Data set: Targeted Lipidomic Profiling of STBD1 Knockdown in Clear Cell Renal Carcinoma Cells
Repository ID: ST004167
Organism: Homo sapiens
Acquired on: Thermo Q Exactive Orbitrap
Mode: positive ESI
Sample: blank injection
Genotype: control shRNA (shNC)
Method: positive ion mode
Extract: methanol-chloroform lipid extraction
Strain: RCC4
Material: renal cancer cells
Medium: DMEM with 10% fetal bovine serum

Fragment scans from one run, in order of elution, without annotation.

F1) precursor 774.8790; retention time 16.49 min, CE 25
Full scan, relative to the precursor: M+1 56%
86.093	2
86.098	5
135.172	2
184.074	6
243.203	2
774.880	100

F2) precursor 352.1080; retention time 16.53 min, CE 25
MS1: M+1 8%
102.128	100

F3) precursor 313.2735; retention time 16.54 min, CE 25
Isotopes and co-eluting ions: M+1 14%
81.070	26
83.086	22
85.102	23
95.086	49
193.196	20
271.226	33
273.159	18
313.273	100

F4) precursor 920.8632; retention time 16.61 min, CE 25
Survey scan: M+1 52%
88.113	100

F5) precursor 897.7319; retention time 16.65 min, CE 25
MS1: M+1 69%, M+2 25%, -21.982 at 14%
85.102	22
109.102	16
289.764	15
829.728	85
897.723	100

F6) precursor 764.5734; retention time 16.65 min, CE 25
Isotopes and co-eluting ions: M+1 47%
102.128	100

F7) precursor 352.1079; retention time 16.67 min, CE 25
102.128	100
143.135	3
346.075	4

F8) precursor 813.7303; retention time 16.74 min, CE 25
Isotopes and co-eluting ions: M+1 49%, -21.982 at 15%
83.086	1
85.102	1
99.117	1
184.074	1
509.490	1
537.524	1
557.493	1
813.731	100

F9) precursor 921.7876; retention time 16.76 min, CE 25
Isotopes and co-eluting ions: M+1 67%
83.086	3
95.086	3
365.193	2
580.488	3
580.565	4
603.533	3
617.552	3
625.520	4
639.534	6
921.786	100

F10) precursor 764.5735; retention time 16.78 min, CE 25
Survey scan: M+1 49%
102.128	100

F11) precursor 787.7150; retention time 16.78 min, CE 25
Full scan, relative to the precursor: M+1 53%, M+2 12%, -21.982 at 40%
150.103	7
182.186	8
184.074	24
253.110	7
411.692	8
648.741	8
787.711	100

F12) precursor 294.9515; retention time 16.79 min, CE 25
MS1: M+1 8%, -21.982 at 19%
150.024	11
210.864	10
241.802	10
277.217	14
294.952	100

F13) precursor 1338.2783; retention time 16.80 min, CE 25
312.289	23
369.353	3
679.628	3
680.634	100
681.637	4

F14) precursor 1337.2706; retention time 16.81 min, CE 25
311.284	22
312.289	24
369.351	10
370.356	9
371.357	7
580.575	6
679.628	73
680.518	5
680.633	100
923.280	4

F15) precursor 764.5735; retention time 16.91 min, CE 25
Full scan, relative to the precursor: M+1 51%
102.128	100

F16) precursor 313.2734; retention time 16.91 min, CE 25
81.071	24
83.086	24
85.102	29
95.086	37
97.102	18
109.102	17
235.852	18
271.226	22
291.952	20
313.272	100

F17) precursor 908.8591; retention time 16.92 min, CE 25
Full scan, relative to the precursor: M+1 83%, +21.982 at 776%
83.086	87
95.086	73
145.012	56
355.320	58
494.180	64
580.564	85
607.550	70
608.560	100
610.569	61
630.822	61

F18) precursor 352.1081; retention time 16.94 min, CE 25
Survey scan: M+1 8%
80.948	3
96.888	2
102.128	100
224.748	2

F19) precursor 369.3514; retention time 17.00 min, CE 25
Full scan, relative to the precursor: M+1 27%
81.070	23
109.102	18
133.868	12
135.116	16
135.140	15
161.132	38
215.809	14
353.077	16
362.934	14
369.351	100

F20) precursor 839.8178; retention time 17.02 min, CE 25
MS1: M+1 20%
85.102	91
304.734	40
330.948	38
343.280	36
489.460	39
564.539	41
565.544	44
580.453	46
580.541	100
580.623	51

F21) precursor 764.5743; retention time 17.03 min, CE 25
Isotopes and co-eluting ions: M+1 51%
102.128	100

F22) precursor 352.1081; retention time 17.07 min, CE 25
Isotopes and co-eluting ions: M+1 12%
86.085	3
95.025	3
101.007	3
102.128	100
119.048	3

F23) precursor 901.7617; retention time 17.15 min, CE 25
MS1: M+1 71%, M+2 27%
79.919	81
171.865	99
184.072	93
549.241	100

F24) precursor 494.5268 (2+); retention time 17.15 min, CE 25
97.485	33
184.144	17
282.315	100
283.319	22
327.373	22
472.505	45
473.006	84
660.677	17
705.729	35
706.735	25

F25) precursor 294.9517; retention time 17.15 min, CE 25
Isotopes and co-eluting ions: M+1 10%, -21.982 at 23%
158.964	16
160.161	14
217.076	18
235.296	16
277.215	23
294.952	100

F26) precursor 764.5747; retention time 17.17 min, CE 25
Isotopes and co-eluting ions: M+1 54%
102.128	100

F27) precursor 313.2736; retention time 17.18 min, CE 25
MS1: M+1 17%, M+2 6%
81.070	29
83.086	25
95.086	54
97.102	21
111.118	24
127.111	21
137.133	20
216.154	20
271.227	29
313.271	100

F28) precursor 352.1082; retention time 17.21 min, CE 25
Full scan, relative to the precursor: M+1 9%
102.128	100

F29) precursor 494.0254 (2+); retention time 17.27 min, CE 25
97.481	36
282.316	100
327.374	28
353.370	20
472.504	96
473.007	31
565.636	18
660.673	26
705.733	74
706.734	18

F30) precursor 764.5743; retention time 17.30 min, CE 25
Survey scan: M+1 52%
102.128	100

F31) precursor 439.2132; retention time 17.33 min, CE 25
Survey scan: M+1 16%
88.113	49
102.128	100
133.924	5
151.919	4

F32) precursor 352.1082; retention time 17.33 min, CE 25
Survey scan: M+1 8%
102.128	100

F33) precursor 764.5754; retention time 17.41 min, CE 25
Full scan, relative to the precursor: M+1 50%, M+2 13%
102.128	100

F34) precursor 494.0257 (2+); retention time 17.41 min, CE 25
97.484	21
141.102	18
282.316	100
327.372	30
353.372	16
472.505	81
473.011	36
494.021	17
565.638	17
705.736	55

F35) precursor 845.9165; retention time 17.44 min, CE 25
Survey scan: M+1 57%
93.985	2
93.991	5
324.326	64
324.365	2
522.601	2
548.616	3
817.924	2
845.916	100

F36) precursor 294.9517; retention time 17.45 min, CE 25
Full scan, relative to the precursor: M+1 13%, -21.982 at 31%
81.071	26
97.102	27
277.218	42
294.951	100

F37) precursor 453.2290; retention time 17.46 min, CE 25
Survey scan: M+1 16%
102.128	100

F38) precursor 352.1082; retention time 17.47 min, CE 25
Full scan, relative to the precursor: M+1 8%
102.128	100
150.139	3
304.186	4

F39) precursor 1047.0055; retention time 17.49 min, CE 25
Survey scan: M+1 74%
85.102	4
102.128	100
230.044	2

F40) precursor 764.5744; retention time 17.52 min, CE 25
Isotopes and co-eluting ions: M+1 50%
102.128	100

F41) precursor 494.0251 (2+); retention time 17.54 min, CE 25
97.484	38
282.315	100
327.373	25
331.851	17
353.370	24
456.981	17
472.504	85
473.004	23
494.024	31
705.734	55

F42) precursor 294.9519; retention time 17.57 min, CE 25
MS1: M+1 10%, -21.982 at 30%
81.071	26
129.994	20
294.952	100

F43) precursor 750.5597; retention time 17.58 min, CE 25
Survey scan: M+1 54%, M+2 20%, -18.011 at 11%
83.281	2
88.113	100
97.482	6
105.927	3
125.360	3
249.449	3
335.381	3

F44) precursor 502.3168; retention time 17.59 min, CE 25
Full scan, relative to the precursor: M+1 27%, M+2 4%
88.113	100
198.157	9
294.705	9
317.741	10

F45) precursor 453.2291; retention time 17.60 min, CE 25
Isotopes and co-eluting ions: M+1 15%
97.482	3
102.128	100

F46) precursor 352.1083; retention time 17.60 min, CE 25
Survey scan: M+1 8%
97.480	4
97.485	4
102.128	100
103.170	3
124.719	3
214.667	3

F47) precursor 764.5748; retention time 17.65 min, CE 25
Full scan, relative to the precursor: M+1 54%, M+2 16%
102.128	100

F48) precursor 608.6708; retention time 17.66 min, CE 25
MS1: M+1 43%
97.102	13
114.057	15
282.315	85
395.199	19
440.205	38
464.516	20
496.268	100
520.584	22
552.330	38
608.670	36

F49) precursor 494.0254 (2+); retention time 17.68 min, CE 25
97.483	54
282.316	100
327.373	30
331.851	17
353.370	20
472.505	74
473.006	21
565.638	20
660.678	18
705.731	50

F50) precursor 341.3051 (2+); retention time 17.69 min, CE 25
95.086	80
97.481	100
107.086	29
109.102	48
116.911	29
198.943	30
252.374	34
299.257	46
341.306	60
446.470	35

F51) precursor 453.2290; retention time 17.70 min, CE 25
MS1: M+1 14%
102.128	100

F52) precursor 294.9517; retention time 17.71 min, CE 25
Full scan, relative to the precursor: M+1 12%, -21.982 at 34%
109.101	17
165.941	14
220.005	17
277.217	39
294.951	100

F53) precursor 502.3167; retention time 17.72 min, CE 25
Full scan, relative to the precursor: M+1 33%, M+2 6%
88.113	100
214.987	11
460.902	11
502.318	13

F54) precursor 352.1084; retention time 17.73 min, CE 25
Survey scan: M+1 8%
102.128	100

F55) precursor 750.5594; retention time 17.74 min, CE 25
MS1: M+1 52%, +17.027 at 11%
88.113	100
89.886	3
93.390	4
108.470	3
215.046	4

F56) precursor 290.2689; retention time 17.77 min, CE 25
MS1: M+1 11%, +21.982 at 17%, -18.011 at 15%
96.917	4
107.056	3
122.082	5
242.247	15
290.268	100

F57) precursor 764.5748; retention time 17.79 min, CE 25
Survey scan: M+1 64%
102.128	100

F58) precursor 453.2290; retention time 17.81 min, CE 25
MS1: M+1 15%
102.128	100

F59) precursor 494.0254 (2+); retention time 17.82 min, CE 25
97.481	29
184.145	19
282.316	91
327.372	20
353.371	25
472.503	100
473.005	33
485.511	24
660.678	23
705.729	40

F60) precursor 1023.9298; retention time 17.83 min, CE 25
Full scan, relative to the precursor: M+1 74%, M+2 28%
85.102	2
91.084	2
170.027	2
294.149	2
312.959	2
627.534	5
665.046	3
717.672	3
739.658	4
1023.927	100

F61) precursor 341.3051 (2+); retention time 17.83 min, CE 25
81.071	49
83.086	54
95.086	100
97.483	65
127.111	36
177.960	42
299.257	54
341.305	81
580.481	41
580.561	90

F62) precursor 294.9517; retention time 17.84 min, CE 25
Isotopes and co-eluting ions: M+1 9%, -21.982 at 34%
137.130	18
196.097	17
217.234	18
277.217	33
294.952	100

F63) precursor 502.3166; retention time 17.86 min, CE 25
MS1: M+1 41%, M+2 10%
88.113	100
88.901	10
255.988	9
455.280	11

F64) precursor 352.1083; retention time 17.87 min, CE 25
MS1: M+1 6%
80.032	2
90.088	3
102.128	100
145.034	3
184.949	3

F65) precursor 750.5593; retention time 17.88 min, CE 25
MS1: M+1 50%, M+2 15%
88.113	100
92.324	3
97.481	4
100.634	3
103.735	3
124.343	4
167.343	3
193.255	3
508.393	4
557.616	4

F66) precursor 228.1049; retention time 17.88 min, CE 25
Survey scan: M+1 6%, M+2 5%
81.070	2
83.086	3
95.086	5
106.066	2
109.102	2
137.096	2
175.148	5
186.058	5
193.158	2
228.105	100

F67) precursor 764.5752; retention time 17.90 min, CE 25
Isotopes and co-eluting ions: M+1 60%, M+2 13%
102.128	100

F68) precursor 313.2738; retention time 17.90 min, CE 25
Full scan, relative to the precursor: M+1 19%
83.087	29
85.066	20
85.102	24
89.043	19
95.086	19
97.102	24
109.101	31
255.058	21
271.227	25
313.273	100

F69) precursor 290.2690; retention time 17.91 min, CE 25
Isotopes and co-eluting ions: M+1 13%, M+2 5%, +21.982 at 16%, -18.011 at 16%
122.081	4
212.956	3
242.248	15
290.268	100

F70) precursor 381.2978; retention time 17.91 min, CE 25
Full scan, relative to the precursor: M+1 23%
136.068	19
301.277	21
348.200	20
381.298	100

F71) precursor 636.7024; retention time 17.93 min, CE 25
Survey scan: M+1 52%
268.299	10
286.311	11
310.347	100
356.388	9
391.995	8
520.583	82
548.610	33
636.698	39

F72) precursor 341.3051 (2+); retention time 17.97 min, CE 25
95.086	33
97.484	100
153.005	19
158.934	20
299.257	29
341.310	20
483.640	19
501.220	20
555.997	20
656.724	21

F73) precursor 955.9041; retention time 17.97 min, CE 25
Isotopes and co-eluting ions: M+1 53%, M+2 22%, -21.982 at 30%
304.359	6
308.358	5
311.098	4
458.443	5
580.499	10
768.638	5
785.235	5
955.905	100

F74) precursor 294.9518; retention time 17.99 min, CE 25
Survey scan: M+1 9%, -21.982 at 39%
205.931	27
277.215	25
294.951	100

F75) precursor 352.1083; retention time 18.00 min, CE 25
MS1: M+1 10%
102.128	100

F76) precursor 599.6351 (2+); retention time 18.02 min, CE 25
81.480	2
96.839	2
97.481	3
97.486	3
136.663	2
156.675	2
165.131	3
522.605	4
548.617	3
599.635	100

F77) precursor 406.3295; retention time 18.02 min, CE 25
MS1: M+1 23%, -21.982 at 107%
80.948	11
144.007	11
248.857	14
249.959	11
360.324	55
368.983	13
406.329	100

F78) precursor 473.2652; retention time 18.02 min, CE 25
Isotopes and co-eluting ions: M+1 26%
150.180	69
322.943	80
332.351	100
413.307	94

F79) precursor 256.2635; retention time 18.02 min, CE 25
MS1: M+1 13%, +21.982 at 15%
80.948	9
256.264	100

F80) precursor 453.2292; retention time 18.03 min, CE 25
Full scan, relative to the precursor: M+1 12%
97.479	4
97.486	3
102.128	100

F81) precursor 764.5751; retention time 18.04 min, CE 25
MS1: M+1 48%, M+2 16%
97.484	2
102.128	100

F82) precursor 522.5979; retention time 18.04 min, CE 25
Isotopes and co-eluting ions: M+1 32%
97.481	8
104.655	3
174.443	3
263.222	2
522.597	100

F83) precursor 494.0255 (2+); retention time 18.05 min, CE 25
97.480	19
99.237	14
226.223	19
261.909	15
282.317	76
331.848	20
472.505	100
473.008	30
570.241	14
705.731	48

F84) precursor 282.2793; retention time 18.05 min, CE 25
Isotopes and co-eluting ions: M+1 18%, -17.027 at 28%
80.949	28
83.086	16
92.098	10
97.102	15
114.092	10
125.097	9
135.116	9
247.242	16
265.254	10
282.278	100

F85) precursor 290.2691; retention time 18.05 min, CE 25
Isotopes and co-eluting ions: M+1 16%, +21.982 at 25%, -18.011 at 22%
242.247	19
290.268	100

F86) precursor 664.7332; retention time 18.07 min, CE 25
439.204	8
440.206	21
495.268	41
496.271	100
506.566	16
510.561	91
520.581	25
551.327	19
552.332	83
608.394	46

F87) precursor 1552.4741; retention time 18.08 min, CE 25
77.967	40
97.485	100
139.101	35
202.181	40
645.836	44
787.724	66
788.726	81

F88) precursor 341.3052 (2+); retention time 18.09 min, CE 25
83.086	65
97.481	77
97.486	44
107.588	39
109.312	33
127.853	33
263.237	50
299.256	100
341.306	83

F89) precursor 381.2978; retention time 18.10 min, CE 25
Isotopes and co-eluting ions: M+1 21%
97.479	43
97.485	46
208.593	23
213.894	27
361.681	26
381.299	100

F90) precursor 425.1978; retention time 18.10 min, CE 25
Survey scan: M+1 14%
88.113	100
107.894	23
166.093	26
172.943	24
281.804	27

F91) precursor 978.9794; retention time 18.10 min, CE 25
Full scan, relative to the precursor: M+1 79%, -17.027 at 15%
85.102	75
286.194	21
347.081	19
357.697	22
470.026	20
565.552	60
691.654	37
705.714	100
763.129	22
929.715	22

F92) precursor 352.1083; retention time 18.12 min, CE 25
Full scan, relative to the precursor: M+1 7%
91.789	4
102.128	100
137.588	4
166.256	3
234.456	3
265.628	4

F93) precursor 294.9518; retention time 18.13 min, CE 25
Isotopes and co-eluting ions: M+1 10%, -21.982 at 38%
90.977	16
95.086	24
135.166	16
277.216	17
294.953	100

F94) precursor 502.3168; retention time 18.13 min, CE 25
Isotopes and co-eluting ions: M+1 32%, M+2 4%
88.113	100
89.060	8
97.484	52
319.022	8
460.584	8

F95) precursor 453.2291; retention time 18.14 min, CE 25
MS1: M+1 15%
102.128	100

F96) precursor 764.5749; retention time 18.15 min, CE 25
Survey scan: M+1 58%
102.128	100

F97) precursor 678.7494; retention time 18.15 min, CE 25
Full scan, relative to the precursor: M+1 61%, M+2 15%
162.982	3
268.299	5
286.311	10
310.347	12
356.389	33
520.582	100
524.577	4
548.616	4
590.658	12
678.751	16

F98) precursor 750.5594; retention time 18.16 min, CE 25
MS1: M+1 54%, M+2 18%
88.113	100
100.689	3
123.380	3
148.620	3
186.490	3
292.719	3
328.527	3
456.598	3
611.530	3

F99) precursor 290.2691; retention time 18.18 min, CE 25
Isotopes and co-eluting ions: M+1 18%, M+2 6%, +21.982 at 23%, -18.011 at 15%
95.861	4
122.082	7
242.247	17
254.817	4
290.268	100

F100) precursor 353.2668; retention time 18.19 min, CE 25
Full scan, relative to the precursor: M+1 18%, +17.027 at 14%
84.972	44
102.129	55
103.131	83
185.144	55
353.267	100
